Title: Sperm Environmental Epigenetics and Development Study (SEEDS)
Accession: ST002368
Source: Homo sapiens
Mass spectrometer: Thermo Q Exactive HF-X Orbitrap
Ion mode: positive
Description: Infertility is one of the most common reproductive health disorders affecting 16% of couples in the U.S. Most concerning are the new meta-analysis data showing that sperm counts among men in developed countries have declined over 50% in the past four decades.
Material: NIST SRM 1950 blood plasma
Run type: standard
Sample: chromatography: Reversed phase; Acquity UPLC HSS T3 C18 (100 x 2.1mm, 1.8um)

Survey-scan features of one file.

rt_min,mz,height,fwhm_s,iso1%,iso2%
0.06,90.0915,5.9e6,32,-,-
0.06,122.9741,1.5e6,30,-,-
0.06,97.0398,7.0e5,30,-,-
0.06,127.1231,5.9e5,30,-,-
0.06,137.9612,5.4e5,30,-,-
0.06,108.0443,1.9e5,11,-,-
0.08,87.0805,4.5e6,32,-,-
0.08,84.0445,2.7e6,32,-,-
0.08,191.9721,2.2e6,30,-,-
0.08,86.0965,2.1e6,32,-,-
0.08,85.0285,1.9e6,32,-,-
0.08,102.0915,1.5e6,32,-,-
0.08,103.0391,1.2e6,32,-,-
0.08,88.0758,7.6e5,32,-,-
0.08,102.1279,4.7e5,30,-,-
0.08,205.9878,4.5e5,30,-,-
0.08,91.0543,4.3e5,32,-,-
0.08,174.9894,4.0e5,30,-,-
0.08,119.0341,4.0e5,30,-,-
0.08,98.0601,3.5e5,30,-,-
0.08,113.1075,3.3e5,32,-,-
0.08,133.0497,2.7e5,30,-,-
0.08,125.0963,1.8e5,30,-,-
0.11,172.9925,4.2e6,9,-,-
0.11,101.0962,3.0e6,32,-,-
0.11,227.9384,2.2e6,30,-,-
0.11,89.0598,1.0e6,32,-,-
0.11,87.0442,7.6e5,32,-,-
0.11,100.0394,6.2e5,32,-,-
0.11,97.0285,4.4e5,32,-,-
0.11,175.9768,3.0e5,30,-,-
0.11,161.0446,2.3e5,30,-,-
0.11,160.9898,2.1e5,27,-,-
0.11,106.9427,1.8e5,27,-,-
0.11,226.0638,1.2e5,15,-,-
0.13,164.9482,3.6e6,30,-,-
0.13,108.9584,3.0e6,30,-,-
0.13,153.9561,2.8e6,30,-,-
0.13,213.9227,2.2e6,30,-,-
0.13,163.9404,1.8e6,28,-,-
0.13,81.0700,1.7e6,32,-,-
0.13,97.0077,1.5e6,29,-,-
0.13,134.9580,1.2e6,30,-,-
0.13,158.9769,9.7e5,33,-,-
0.13,104.0707,9.3e5,32,-,-
0.13,140.9492,6.1e5,30,-,-
0.13,101.0598,5.7e5,30,-,-
0.13,100.0758,5.4e5,32,-,-
0.13,106.0265,5.1e5,34,-,-
0.13,112.0393,3.8e5,14,-,-
0.13,115.0755,3.8e5,30,-,-
0.13,99.0034,3.2e5,27,-,-
0.13,143.0705,1.8e5,30,-,-
0.13,143.1068,1.5e5,30,-,-
0.13,256.9086,1.1e5,11,-,-
0.16,102.0551,1.4e6,32,-,-
0.16,120.0558,1.9e5,30,-,-
0.21,100.1122,7.9e5,32,-,-
0.21,141.0140,7.2e5,29,-,-
0.21,86.0601,6.9e5,32,-,-
0.21,163.0602,2.7e5,30,-,-
0.21,141.0911,2.1e5,27,-,-
0.21,98.0965,1.1e5,15,-,-
0.24,83.0216,3.7e6,39,-,-
0.24,172.9926,3.7e6,21,-,-
0.24,99.0441,8.7e5,32,-,-
0.24,111.0554,6.6e5,32,-,-
0.24,113.0234,5.5e5,21,-,-
0.24,110.0602,3.1e5,30,-,-
0.24,178.9566,3.0e5,30,-,-
0.24,161.1285,1.2e5,9,-,-
0.24,169.0972,1.1e5,11,-,-
0.24,116.0344,1.1e5,12,-,-
0.26,187.0082,1.6e6,30,-,-
0.26,90.0551,9.8e5,32,-,-
0.26,105.1105,7.2e5,34,-,-
0.26,229.0017,2.5e5,30,-,-
0.26,107.9726,1.9e5,13,-,-
0.26,108.0440,1.7e5,9,-,-
0.26,157.9780,1.4e5,16,-,-
0.26,154.0861,1.2e5,17,-,-
0.26,193.0290,1.1e5,18,-,-
0.29,112.0393,3.4e5,9,-,-
0.29,139.0867,1.1e5,11,-,-
0.29,82.0733,1.1e5,18,-,-
0.31,88.0394,6.0e5,30,-,-
0.31,131.1069,1.1e5,9,-,-
0.34,241.9540,4.0e5,30,-,-
0.34,146.9943,2.5e5,8,-,-
0.34,133.1054,1.9e5,30,-,-
0.34,150.9724,1.2e5,9,-,-
0.34,234.9518,1.2e5,8,-,-
0.34,168.9750,1.2e5,9,-,-
0.34,109.0649,1.1e5,12,-,-
0.36,119.0898,2.6e5,30,-,-
0.39,102.9682,2.7e5,30,-,-
0.39,173.9959,1.2e5,10,-,-
0.44,90.9478,6.7e6,9,-,-
0.44,164.9846,2.9e6,30,-,-
0.44,90.9767,1.6e6,32,-,-
0.44,178.9639,1.4e6,30,-,-
0.44,127.0504,5.2e5,9,-,-
0.44,116.1071,3.3e5,30,-,-
0.44,155.0297,2.7e5,27,-,-
0.44,87.0999,1.3e5,25,-,-
0.46,130.9820,1.8e6,6,-,-
0.46,139.9768,9.9e5,30,-,-
0.46,97.0649,3.9e5,32,-,-
0.46,146.9946,2.2e5,6,-,-
0.46,391.2844,1.5e5,18,-,-
0.48,91.0391,9.9e6,32,-,-
0.48,130.9654,9.2e6,6,-,-
0.48,161.0122,7.9e6,6,-,-
0.48,297.0824,6.2e6,33,-,-
0.48,106.9633,2.8e6,6,-,-
0.48,162.9915,2.7e6,6,-,-
0.48,166.9865,1.9e6,6,-,-
0.48,124.9739,1.8e6,6,-,-
0.48,225.0430,1.7e6,32,-,-
0.48,152.9694,1.4e6,32,-,-
0.48,102.1152,7.7e5,6,-,-
0.48,154.9649,5.1e5,21,-,-
0.48,107.0493,4.7e5,32,-,-
0.48,283.0304,3.0e5,28,-,-
0.48,108.0445,2.5e5,12,-,-
0.48,283.0478,1.6e5,18,-,-
0.51,123.0140,1.0e7,4,-,-
0.51,132.9983,9.0e6,4,12,13
0.51,101.0085,5.1e6,4,-,-
0.51,203.2231,4.3e6,7,-,-
0.51,151.0089,4.1e6,5,-,-
0.51,137.0296,3.7e6,4,-,-
0.51,120.0199,3.7e6,4,-,-
0.51,133.0347,3.5e6,4,-,-
0.51,147.0140,2.6e6,4,-,-
0.51,125.0116,1.5e6,5,-,-
0.51,129.1388,9.6e5,8,-,-
0.51,112.1122,5.0e5,10,-,-
0.53,130.0864,8.2e6,5,-,-
0.53,116.0707,6.2e6,5,-,-
0.53,84.0808,4.3e6,5,-,-
0.53,148.1162,1.6e6,4,-,-
0.53,115.0867,1.1e6,5,-,-
0.53,129.1024,4.2e5,4,-,-
0.53,193.1313,3.3e5,23,-,-
0.55,177.0611,8.4e6,5,-,-
0.55,155.0792,6.5e6,5,-,-
0.55,99.0417,4.1e6,6,-,-
0.55,125.0211,8.0e5,8,-,-
0.55,124.0378,7.6e5,48,-,-
0.55,167.0315,5.2e5,5,-,-
0.55,170.0978,4.9e5,5,-,-
0.55,143.0316,4.2e5,5,-,-
0.55,167.0680,2.7e5,8,-,-
0.57,185.0421,1.1e6,5,-,-
0.57,138.0529,6.6e5,8,-,-
0.57,153.0537,3.1e5,28,-,-
0.57,125.0597,3.1e5,40,-,-
0.60,156.0769,1.0e7,5,-,-
0.60,178.0587,8.5e6,5,-,-
0.60,170.0925,4.3e6,5,-,-
0.60,161.1285,1.7e6,5,-,-
0.60,110.0714,1.7e6,5,-,-
0.60,152.0687,1.6e6,5,-,-
0.61,76.0393,3.6e6,3,-,-
0.61,152.0319,2.9e6,6,-,-
0.63,104.0707,5.2e6,3,-,-
0.63,91.0584,1.8e6,3,-,-
0.63,229.0016,2.7e5,134,-,-
0.65,109.0285,9.5e6,5,-,-
0.65,383.1158,6.9e6,4,-,-
0.65,163.0601,4.1e6,6,-,-
0.65,81.0336,2.7e6,5,-,-
0.65,146.0530,2.5e6,4,-,-
0.65,113.0710,2.1e6,4,-,-
0.65,128.0424,2.0e6,4,-,-
0.65,219.0266,1.6e6,6,-,-
0.65,143.0339,1.6e6,9,-,-
0.65,73.0285,6.6e5,5,-,-
0.65,141.0539,2.9e5,24,-,-
0.67,140.0683,1.0e7,4,-,-
0.67,136.0482,8.0e6,7,-,-
0.67,86.0964,7.3e6,5,-,-
0.67,99.0441,4.9e6,6,-,-
0.67,87.0441,3.2e6,6,-,-
0.67,160.0969,3.0e6,5,-,-
0.67,146.0813,2.3e6,5,-,-
0.67,198.0973,1.7e6,5,-,-
0.67,270.9664,1.1e6,6,-,-
0.67,265.0230,1.1e6,16,-,-
0.67,261.0111,8.3e5,6,-,-
0.67,101.0234,7.6e5,9,-,-
0.67,180.0866,5.6e5,5,-,-
0.67,179.0550,4.4e5,5,-,-
0.67,149.0447,3.7e5,32,-,-
0.70,91.0390,1.0e7,18,-,-
0.70,309.1290,8.7e6,5,-,-
0.70,155.0105,7.1e6,5,-,-
0.70,98.9842,5.8e6,8,-,-
0.70,252.1076,5.2e6,5,-,-
